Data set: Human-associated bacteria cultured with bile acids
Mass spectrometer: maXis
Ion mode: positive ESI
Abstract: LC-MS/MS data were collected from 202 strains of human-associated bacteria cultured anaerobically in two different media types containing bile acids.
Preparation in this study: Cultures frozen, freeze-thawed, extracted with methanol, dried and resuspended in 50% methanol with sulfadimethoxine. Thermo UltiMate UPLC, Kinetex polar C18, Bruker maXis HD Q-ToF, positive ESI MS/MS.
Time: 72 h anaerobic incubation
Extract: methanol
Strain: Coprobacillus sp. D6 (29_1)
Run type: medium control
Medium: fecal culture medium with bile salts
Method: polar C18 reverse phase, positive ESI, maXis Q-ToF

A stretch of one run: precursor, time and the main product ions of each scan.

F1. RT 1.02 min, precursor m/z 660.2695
97.0285 22
115.0382 9
132.1015 8
188.0555 6
190.0746 6
200.1260 9
218.1362 10
228.1207 21
229.0790 10
246.1316 100
247.1337 8
264.1409 17
378.1761 25
474.2010 6
564.9918 5
596.2560 7
642.2496 6
658.2867 7

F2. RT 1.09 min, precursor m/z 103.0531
76.0289 5
77.0370 100
77.9977 3
78.0406 14
79.0548 4
95.0499 15
96.0558 5
98.0146 3
103.0525 19

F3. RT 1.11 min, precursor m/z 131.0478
77.0366 30
80.9901 7
88.9508 4
95.0472 6
100.9387 4
102.0450 4
103.0519 100
104.0585 12
105.0463 4
118.9192 4

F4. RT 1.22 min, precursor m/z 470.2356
86.0565 48
102.0548 45
129.0614 55
147.0712 45
152.0559 67
155.0806 73
189.0859 48
197.1024 73
214.1286 68
226.1064 50
284.1288 58
315.1647 50
323.1616 52
351.9075 47
361.6878 100
403.0801 49
427.2431 84
455.2692 56

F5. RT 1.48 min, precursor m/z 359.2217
84.0444 2
84.0793 6
86.0585 65
86.0953 29
87.0642 3
115.0408 2
126.0897 2
129.1010 4
143.1161 33
157.0537 3
171.0759 5
173.0934 2
180.0811 2
189.0846 100
190.0922 9
197.0287 2
199.1790 4
213.1779 2

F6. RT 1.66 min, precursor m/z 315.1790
84.0787 32
99.9903 11
129.1011 24
130.0632 100
131.0665 17
132.1051 11
143.1162 16
155.0764 12
158.0883 20
169.0934 26
206.0913 15
215.1196 18
217.1006 14
232.9430 12
235.1291 14
270.8738 12
298.1587 41
315.1783 12

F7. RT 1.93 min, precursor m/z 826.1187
146.0612 7
188.0703 44
189.0714 12
205.0942 12
282.1155 5
282.7116 4
311.0853 5
436.8820 5
449.0390 4
484.6552 4
490.4192 6
538.8255 4
591.2076 5
622.0306 100
623.0304 18
637.1501 6
644.0104 6
692.5497 5

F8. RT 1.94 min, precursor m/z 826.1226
91.0571 4
132.1056 4
138.8757 4
144.0786 6
146.0608 7
188.0694 47
189.0745 10
205.0948 6
211.1035 4
323.1585 4
622.0307 100
622.3008 4
623.0267 23
626.1740 4
644.0114 7
662.5801 4
681.5204 3
747.3406 4

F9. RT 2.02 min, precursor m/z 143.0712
78.9996 10
84.9586 16
86.9758 5
90.9456 9
91.0523 31
97.9697 15
104.0017 5
115.0536 100
116.0594 10
116.9268 9
117.0623 54
118.0637 26
118.9402 4
127.0556 6
136.9521 5
138.9458 9
141.0242 9
143.0704 93

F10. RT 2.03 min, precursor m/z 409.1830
111.0808 12
129.1070 9
146.0582 33
147.0624 23
156.0768 11
186.1292 13
188.0699 100
189.0716 24
201.0948 10
212.0916 10
240.0078 10
261.0591 10
269.1741 10
301.1217 10
305.0893 10
315.8557 9
333.0746 11
380.1872 11

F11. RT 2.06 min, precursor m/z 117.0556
89.0442 8
90.0429 28
91.0528 100
92.0555 8
96.9918 8
115.0515 24
117.0543 44

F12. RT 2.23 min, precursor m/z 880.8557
97.0277 20
187.0650 17
189.0842 18
286.1350 32
343.1719 21
387.1545 18
444.1689 39
541.2311 18
588.5591 19
598.2326 26
659.2716 35
659.7673 19
775.3452 18
778.8401 17
787.8229 28
788.3261 78
788.8358 28
880.8588 100

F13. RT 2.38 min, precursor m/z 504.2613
86.0572 23
86.0944 32
110.0697 26
127.0859 30
129.1009 39
143.0804 27
143.1176 34
155.0806 63
156.0770 21
171.0747 48
187.1071 100
188.1054 18
213.0938 22
242.1151 17
244.1281 67
339.1671 18
410.2377 16
486.2667 16

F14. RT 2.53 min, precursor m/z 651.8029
86.0587 23
120.0792 10
143.0832 9
147.0744 11
169.1320 23
171.0769 24
197.1263 18
242.1138 9
244.1287 70
256.1618 9
260.1228 100
261.1231 14
284.1550 10
310.2160 10
409.2904 10
440.2499 13
499.2539 9
527.2506 10

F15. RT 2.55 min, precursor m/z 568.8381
84.0798 14
86.0956 16
129.0994 14
136.0739 9
155.0799 20
171.0740 11
183.1466 11
189.0855 16
213.0877 18
226.1183 16
229.1530 43
230.1125 100
231.1147 11
286.1779 25
339.2094 9
383.2281 7
399.2233 52
468.2418 21

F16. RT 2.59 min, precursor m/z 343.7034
84.0796 13
86.0945 42
112.0870 19
120.0791 18
137.0567 31
157.1100 19
183.1485 87
184.1494 25
185.1644 54
197.1033 36
198.1097 14
199.1808 27
211.1401 20
214.1281 26
224.1485 14
229.1525 100
263.1056 25
291.1009 19

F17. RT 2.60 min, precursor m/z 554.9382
86.0958 58
102.0531 22
127.0908 34
129.0691 41
129.1015 56
136.0629 28
136.0734 29
147.0745 24
173.0913 26
183.1462 40
189.0859 21
199.0834 27
199.1080 30
229.1533 48
230.1178 23
496.9096 22
504.2495 35
554.9414 100

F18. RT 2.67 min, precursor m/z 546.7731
84.0795 13
86.0950 7
129.1003 20
146.0581 17
159.0921 21
183.1481 15
188.0691 100
189.0743 12
205.0974 45
211.1413 14
212.1454 6
318.1804 6
345.1794 6
384.1887 7
415.2315 10
446.2222 8
462.2366 7
529.2605 7

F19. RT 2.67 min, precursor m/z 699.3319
86.0573 79
86.0940 67
102.0548 51
129.1036 55
185.1635 49
197.1247 51
263.1367 70
284.1254 73
339.1683 56
369.2182 68
397.2042 95
492.2586 71
496.2716 65
507.7495 76
556.7358 86
625.3153 100
644.0113 57
657.3168 96

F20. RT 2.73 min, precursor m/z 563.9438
86.0962 38
120.0794 25
146.0600 35
159.0863 23
169.0990 17
183.1505 50
188.0694 100
203.1000 18
206.1024 17
211.1455 20
229.1154 20
229.1505 15
251.0989 16
355.1368 16
397.2064 17
420.7643 18
546.2928 17
548.3508 15

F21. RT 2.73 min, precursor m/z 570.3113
86.0953 47
120.0797 100
127.0856 24
129.0979 21
155.0789 25
169.0999 64
183.1476 29
205.0916 24
213.1241 28
217.1313 28
219.1463 41
229.1205 22
229.1543 21
247.1394 38
263.1498 23
284.1237 30
311.1680 26
525.2950 22

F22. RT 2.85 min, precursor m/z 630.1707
85.0266 11
153.0166 17
170.9942 7
177.0530 11
303.0852 100
304.0886 15
305.0877 8
325.0692 22
331.1016 43
332.1068 9
365.0416 7
377.0519 13
401.0710 7
476.1133 25
483.1159 23
487.1213 6
503.0907 9
553.3687 6

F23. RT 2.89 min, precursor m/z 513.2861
84.0421 26
86.0950 16
120.0788 20
159.0887 8
171.1476 48
211.1410 9
217.1310 12
227.1027 9
242.1495 10
245.1135 100
246.1183 15
342.1816 15
358.2118 16
427.2696 16
455.2689 38
456.2643 16
472.2961 19
473.2990 9

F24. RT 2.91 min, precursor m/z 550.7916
86.0976 14
110.0694 12
120.0782 16
136.0745 24
155.0819 31
189.0817 13
215.1381 15
229.0672 14
230.1104 100
231.1132 30
233.1246 12
235.1456 40
286.1731 14
337.2233 13
365.2195 23
389.9178 14
498.2534 14
529.0776 12

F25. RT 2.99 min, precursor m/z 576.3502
86.0943 36
104.0538 14
155.0828 17
169.1001 16
183.1508 15
205.0988 17
274.1158 19
302.1464 100
303.1549 35
341.0818 17
342.1978 17
385.2256 15
404.7252 23
405.2327 33
405.7282 25
447.2727 27
456.2662 15
508.6056 15

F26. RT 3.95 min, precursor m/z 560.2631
86.0944 3
102.0533 3
117.9970 3
169.1042 2
169.1705 3
306.1318 3
337.2574 3
355.1552 3
479.5302 3
502.2193 4
505.2503 3
524.2382 4
536.2348 3
542.2552 3
548.3787 3
557.2382 3
558.2413 7
560.2596 100

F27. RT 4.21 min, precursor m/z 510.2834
76.0220 8
191.1593 7
193.0321 11
245.1517 11
246.1527 10
253.0802 9
301.2116 10
321.0971 7
330.8422 9
353.2589 12
354.2432 9
385.2084 11
389.2131 9
395.9658 10
425.8944 10
438.2457 13
474.2635 13
510.2830 100

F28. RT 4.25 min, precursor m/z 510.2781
103.0529 6
177.0459 10
224.1370 10
253.1566 7
279.0816 8
295.1226 6
301.1343 9
306.2064 8
306.8981 9
325.0045 6
326.8764 7
365.1446 7
416.1859 6
444.5398 6
452.8694 8
456.2585 25
474.2622 8
510.2838 100

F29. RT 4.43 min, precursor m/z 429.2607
86.0979 8
159.0663 8
174.9990 6
188.0352 7
191.0593 11
242.8860 5
257.2062 8
269.1149 6
287.0138 6
297.1876 8
297.3555 9
299.9442 6
321.0474 8
335.0262 6
337.0439 7
349.0195 10
379.8878 10
429.2612 100

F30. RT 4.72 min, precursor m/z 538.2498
100.9870 8
171.1526 10
194.9468 8
256.9027 9
260.9553 9
274.9137 8
318.9597 11
318.9880 8
358.7848 9
384.8105 10
402.8814 11
452.8364 10
467.1361 9
502.2326 20
520.2394 21
521.2261 10
528.7331 9
538.2490 100

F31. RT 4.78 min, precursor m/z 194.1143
83.9749 7
84.9577 8
107.0479 41
108.0527 9
114.0723 5
118.9214 6
132.9718 5
135.0427 100
136.0472 15
136.9375 6
140.9714 6
150.0915 6
150.9380 5
151.0806 5
168.9254 12
168.9866 5
171.0483 6
177.0288 6

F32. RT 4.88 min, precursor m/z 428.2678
145.0992 2
147.1151 3
159.1132 2
213.1617 2
227.1799 2
241.1922 2
245.1537 7
246.1580 2
247.1663 3
259.1679 3
273.1835 3
319.2386 2
337.2527 4
355.2627 100
356.2666 29
357.2699 4
373.2708 5
411.2176 4

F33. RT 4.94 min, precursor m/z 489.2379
80.9471 13
123.1169 10
205.0377 11
213.1635 11
355.2663 26
383.7046 11
393.2106 16
411.2192 25
420.2152 10
429.2255 32
431.2779 91
433.2480 15
447.2399 100
448.2426 13
453.2585 36
456.2452 30
465.2505 93
466.2565 10

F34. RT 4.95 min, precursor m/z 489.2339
80.9468 34
95.0837 11
105.0712 15
157.1001 19
411.1554 10
411.2172 30
429.2311 25
431.2782 43
432.2808 19
433.2427 26
447.2404 56
447.7478 13
448.2262 17
449.3017 17
453.2461 24
454.2643 13
465.2524 100
483.2677 11

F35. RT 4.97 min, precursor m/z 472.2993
128.9529 12
159.1153 20
213.1641 13
314.0748 12
323.1577 12
342.1672 12
355.2599 55
356.2620 24
417.2471 15
429.2296 12
431.2782 100
432.2704 29
437.2536 12
447.2410 28
450.2391 16
460.1944 14
465.2439 27
472.3024 31

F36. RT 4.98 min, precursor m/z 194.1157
83.0838 9
84.9572 7
94.0622 16
95.0456 5
107.0480 89
108.0499 7
114.9162 4
134.0695 6
135.0431 100
136.0544 12
136.9339 7
137.9742 5
140.9503 7
146.0255 6
149.0603 6
187.1408 3
192.1197 10

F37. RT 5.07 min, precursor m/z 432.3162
119.0798 45
131.0918 55
133.0996 42
158.0841 70
158.9649 51
214.9217 57
225.0893 45
230.1553 47
248.9304 49
257.8622 49
264.9207 53
265.0223 74
305.1027 43
305.1413 43
327.9091 52
364.8527 44
364.9049 55
414.2941 100

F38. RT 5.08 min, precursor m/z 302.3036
84.9584 9
88.0731 10
102.0882 5
106.0842 9
163.0758 6
166.0786 5
199.0778 9
225.0518 5
236.9288 5
240.2614 5
256.2588 6
264.0005 7
273.0622 8
284.2942 12
286.9566 6
302.3028 100

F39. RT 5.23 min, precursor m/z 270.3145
80.9457 8
85.1001 20
107.0835 8
158.9295 8
165.9834 9
174.0961 11
176.9427 10
184.1997 8
186.2195 36
186.9208 10
191.0004 8
198.0877 9
206.9340 13
212.9077 12
212.9298 8
254.2544 9
259.0992 9
270.3125 100

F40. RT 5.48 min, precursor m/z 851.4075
102.0549 19
121.0843 8
264.9069 6
382.0353 9
406.8625 6
409.2482 9
437.1968 100
438.1992 25
440.8755 11
483.7301 8
491.8871 7
523.5771 8
529.7798 6
564.7447 7
590.6591 7
599.6435 7
652.7127 7
658.7491 8

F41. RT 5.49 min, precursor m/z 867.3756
86.0953 13
158.9617 8
173.1302 8
194.1189 11
218.9208 9
311.1769 8
324.1557 7
324.9900 10
376.8158 9
397.2032 7
415.7046 9
437.2007 8
452.1796 8
453.1648 100
454.1672 13
455.1706 9
693.7083 12
806.4805 9

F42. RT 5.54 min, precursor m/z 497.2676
83.0598 100
98.9733 11
124.9900 13
158.9603 15
231.0119 11
233.0546 13
265.1235 10
277.0736 21
280.0312 14
354.8867 14
358.9174 11
359.9734 10
371.0209 11
390.9880 10
395.0420 14
437.1894 59
438.1994 24
453.1566 15

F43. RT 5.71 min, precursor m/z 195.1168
95.0406 7
103.0492 6
107.0484 33
124.1107 8
135.0430 100
135.0882 12
136.9325 5
142.0773 5
149.1048 4
169.1277 4
170.9563 4
174.9705 4

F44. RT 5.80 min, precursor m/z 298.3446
81.0688 10
93.0714 10
95.0481 13
103.1318 15
135.0067 11
136.0504 12
156.0535 12
160.9225 13
171.1170 14
178.8855 10
186.2208 100
187.2276 10
232.9280 11
239.9643 15
270.9514 16
278.2231 11
282.2760 19
298.3483 33

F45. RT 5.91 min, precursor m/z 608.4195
221.1516 4
247.1723 3
275.2021 3
357.2784 100
358.2803 28
359.2819 3
394.2622 4
403.2678 5
412.2751 5
412.7787 3
413.2410 3
431.2474 17
432.2536 4
449.2562 21
450.2635 7
467.2666 14
468.2653 3
608.4227 4

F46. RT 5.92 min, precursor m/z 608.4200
175.1468 3
195.1374 3
215.1792 3
247.1678 3
261.1864 3
321.2544 3
339.2661 3
357.2776 100
358.2814 27
403.2669 3
412.2716 2
413.2384 3
431.2467 17
432.2503 6
449.2594 22
450.2609 4
467.2657 14
468.2711 4

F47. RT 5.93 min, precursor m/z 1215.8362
431.2565 4
432.2609 1
433.2552 1
437.2634 5
438.2654 1
823.5399 100
824.5430 51
825.5469 14
826.5496 3
827.5276 3
828.5444 1
829.5588 11
830.5565 2

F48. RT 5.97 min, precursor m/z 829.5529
286.1391 1
357.2748 4
415.2768 8
433.2477 1
433.2980 2
437.1930 21
437.2635 100
438.1989 9
438.2623 20
439.2718 6
449.2548 2
455.2775 3
456.2809 1
596.2519 1
627.3870 2
743.0470 1
757.5042 3
758.5125 3

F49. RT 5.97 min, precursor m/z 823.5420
353.2668 4
415.2777 3
429.1888 3
431.2603 19
432.2734 9
437.1920 6
437.2666 9
449.2624 6
467.2397 3
467.2816 5
468.2674 4
609.8836 6
619.9169 6
627.3943 9
627.9067 10
628.3952 10
760.3063 3
823.5350 100

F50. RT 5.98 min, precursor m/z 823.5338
87.0433 3
415.2904 8
432.2726 3
437.1965 6
437.2641 18
449.2531 9
455.2722 6
467.2620 6
573.2271 4
609.3682 5
627.4011 8
627.8767 9
628.3967 13
628.8878 3
760.8434 4
778.2858 4
798.3152 4
823.5405 100

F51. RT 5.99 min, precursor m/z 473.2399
80.9457 32
214.9236 7
356.4425 7
357.1859 8
395.2291 15
413.2360 24
413.7259 7
415.2789 100
416.2868 9
422.2443 12
431.2357 12
433.2869 15
434.2892 17
437.2672 33
438.2699 11
449.2642 17
467.2872 8
470.3825 7

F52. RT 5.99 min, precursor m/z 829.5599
283.1335 2
330.2200 2
337.2521 2
415.2824 13
437.1935 10
437.2641 100
437.3404 2
438.1928 3
438.2666 26
439.2695 3
441.7483 2
635.3698 2
635.8594 2
755.4821 2
757.5190 3
775.5205 3
816.5251 2
829.5535 10

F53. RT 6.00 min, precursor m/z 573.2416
149.0448 9
285.1716 10
291.0802 8
432.2388 15
433.3043 10
437.2642 100
438.2691 10
439.2669 19
459.8514 10
468.2523 8
471.2352 8
505.2594 9
506.2537 8
539.0925 8
548.2270 9
549.1757 9
570.3066 10
573.2401 15

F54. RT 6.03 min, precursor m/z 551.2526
86.0570 11
155.0775 7
156.0280 7
157.0825 7
158.9637 6
179.0580 6
298.8837 7
370.7751 6
412.1949 7
413.2375 7
414.2344 9
419.2503 7
430.9837 7
435.2549 11
437.2622 100
438.2633 57
505.2467 21
510.1172 7

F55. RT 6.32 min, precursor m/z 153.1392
82.0662 13
98.0822 12
104.1268 14
116.9298 11
137.1045 8
153.1361 100

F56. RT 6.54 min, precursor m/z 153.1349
79.0519 7
94.0643 5
96.0784 4
98.0824 12
109.0809 12
110.0723 4
124.0904 5
125.1057 12
137.1047 6
153.1372 100

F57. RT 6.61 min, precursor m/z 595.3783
111.1178 11
148.0560 10
184.8874 13
185.8876 14
200.9473 11
252.8783 19
280.9178 9
283.2680 8
308.8335 9
312.3241 18
320.8577 20
321.8613 8
326.8906 8
333.1267 11
345.2435 8
379.1656 7
529.3745 8
595.3800 100

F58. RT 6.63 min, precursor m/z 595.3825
93.0311 11
106.9611 7
158.9618 18
184.8881 43
185.8964 7
200.9515 22
213.1047 7
251.1312 8
252.8761 40
253.8824 15
264.9873 9
283.2622 8
310.3113 9
317.1099 11
321.8633 10
445.3092 8
461.3063 8
595.3768 100

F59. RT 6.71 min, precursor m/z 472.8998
105.0721 13
133.9781 10
158.9643 5
184.8844 7
200.9499 100
208.9826 6
243.0772 8
262.8656 6
290.8860 9
315.9489 7
329.1761 6
344.2207 13
452.3113 7
453.2977 7
470.3521 7
470.3977 7
471.3107 7
471.3628 7

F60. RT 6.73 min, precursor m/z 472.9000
90.9751 9
134.0192 11
179.0660 8
200.9505 100
210.0477 17
210.0690 10
213.0064 8
226.9520 6
247.0905 9
277.2308 11
284.8062 10
292.0633 12
359.0141 7
431.2895 11
438.7816 14
439.7324 6
457.3361 12
471.3271 9

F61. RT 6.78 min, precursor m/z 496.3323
83.0609 49
90.9752 44
91.0837 10
123.0417 10
151.0977 14
158.9600 67
196.0632 12
226.9492 100
246.2309 9
253.8704 8
280.1432 8
282.1206 9
297.2815 10
314.8601 9
383.9059 8
494.1165 8
494.2993 11
496.3324 80

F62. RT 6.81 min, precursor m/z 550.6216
113.0971 41
132.0802 39
133.0655 48
158.9635 33
185.8852 35
224.2344 37
235.0919 36
277.1362 31
282.2908 70
345.2351 38
352.7971 42
447.3395 30
485.1088 100
486.1226 42
493.9992 30
547.3293 58
547.3876 39
548.3616 52

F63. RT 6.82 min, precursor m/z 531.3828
90.9752 49
128.9526 6
158.9609 12
184.8781 8
190.9197 6
191.0990 8
200.9539 6
218.1329 5
258.0975 6
264.9349 5
283.2666 31
289.1401 7
291.2248 6
359.2473 6
371.1668 6
496.8395 10
527.6249 6
531.3860 100

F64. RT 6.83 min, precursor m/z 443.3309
121.0992 4
128.9511 18
149.0429 4
167.0527 5
184.8888 7
198.9866 5
217.0775 4
265.1122 3
269.1333 4
288.1524 5
315.8124 5
328.0166 4
372.9571 4
385.2926 3
401.0016 5
429.2161 4
438.1520 6
443.3367 100

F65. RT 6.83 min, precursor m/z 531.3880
90.9743 9
155.0380 12
158.9613 13
183.1800 10
185.8906 9
186.9051 9
190.9200 11
192.9264 9
226.9471 12
256.2674 10
283.2675 35
284.2672 8
346.7816 16
350.1742 9
358.1444 11
395.2682 9
528.4028 9
531.3868 100

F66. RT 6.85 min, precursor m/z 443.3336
83.0567 7
128.9502 12
132.9832 5
139.0358 6
163.0807 7
191.1329 6
213.0727 6
233.0904 6
273.1702 9
315.1917 9
332.1180 6
439.1875 6
441.2720 10
443.3337 100

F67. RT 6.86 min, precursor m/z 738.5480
89.0600 5
90.9785 10
174.9450 6
184.0667 5
226.9573 9
264.9301 10
311.2924 6
398.8972 5
402.8343 5
405.8483 6
425.1055 5
535.1957 10
669.5167 5
691.5118 11
692.5260 6
696.2805 5
735.4940 15
738.5557 100

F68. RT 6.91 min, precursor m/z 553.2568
93.0682 4
128.9536 4
158.9632 5
210.1212 4
211.0927 3
216.9259 3
226.9536 3
252.2713 6
264.2718 15
265.2664 4
282.2750 3
284.8180 3
437.2483 3
518.5043 4
519.5152 3
550.6306 48
551.6320 34
553.2568 100

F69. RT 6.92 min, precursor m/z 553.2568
119.0826 5
148.9368 5
158.9621 5
185.0576 4
252.2657 6
255.1020 4
264.2689 15
283.0216 3
298.3301 6
419.1870 14
420.1860 4
437.2616 9
448.6823 5
550.5183 4
550.6281 65
551.2685 4
551.6383 30
553.2538 100

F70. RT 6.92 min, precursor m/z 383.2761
128.9548 10
142.9633 7
143.0283 5
143.0836 7
154.9723 7
186.9093 8
233.0921 7
247.0309 7
301.1896 6
307.1091 5
322.2612 8
325.1613 8
329.2418 9
342.1249 7
379.2051 5
383.2757 100

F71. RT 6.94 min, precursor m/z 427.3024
90.9750 34
158.9643 40
184.8856 8
189.0124 9
226.9498 9
237.1013 4
278.1059 3
301.1474 6
302.1473 15
311.2906 3
315.1184 7
316.1227 4
319.3029 5
357.1474 5
358.1477 6
409.9699 4
425.2851 7
427.3027 100

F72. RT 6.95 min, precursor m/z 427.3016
90.9747 56
158.9616 41
167.1040 8
169.1210 9
171.1157 13
183.0762 9
184.8905 10
189.0122 5
226.9484 24
229.2366 6
242.8461 11
255.1256 9
315.1097 10
357.1434 17
357.2395 8
379.1506 5
425.2855 39
427.3022 100

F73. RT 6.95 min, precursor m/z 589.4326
112.9933 11
128.9529 20
181.0414 14
184.8884 26
249.0436 14
250.1742 11
252.8705 32
252.9660 16
283.2609 11
320.8555 21
336.3230 14
338.8891 11
405.2576 11
427.2352 11
469.2943 14
567.3599 13
586.4528 14
589.4279 100

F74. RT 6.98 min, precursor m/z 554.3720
90.8834 6
158.9600 18
185.8898 7
200.9514 14
216.9217 22
226.9476 18
252.2707 19
264.2661 21
282.2730 7
285.0587 6
298.3436 9
355.0802 6
371.9585 6
372.9493 8
510.2430 7
551.6304 84
552.6390 8
554.3712 100

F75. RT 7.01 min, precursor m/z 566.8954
90.9751 59
97.0641 6
158.9625 53
176.9724 5
226.8779 7
226.9503 100
227.9531 10
228.2360 5
228.9553 5
283.2504 6
303.8226 6
311.2902 12
365.1442 5
399.2318 5
454.2572 5
495.3460 5
553.3614 5
564.6093 13

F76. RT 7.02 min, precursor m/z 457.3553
91.9793 6
110.1043 4
120.9844 5
127.1091 5
140.9610 6
169.0317 5
184.8909 21
185.8873 11
217.1023 4
252.8983 4
253.8793 6
300.1328 5
315.1583 5
377.0278 7
437.2108 7
454.4254 5
455.3450 10
457.3559 100

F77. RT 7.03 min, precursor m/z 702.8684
82.9438 3
90.9766 15
158.9647 25
184.8954 3
200.9506 5
226.9532 100
256.2632 3
294.9410 7
310.9244 3
362.1319 3
362.8464 5
362.9288 15
372.1700 3
378.9441 3
427.2104 3
461.1965 3
699.0093 3
699.5172 3
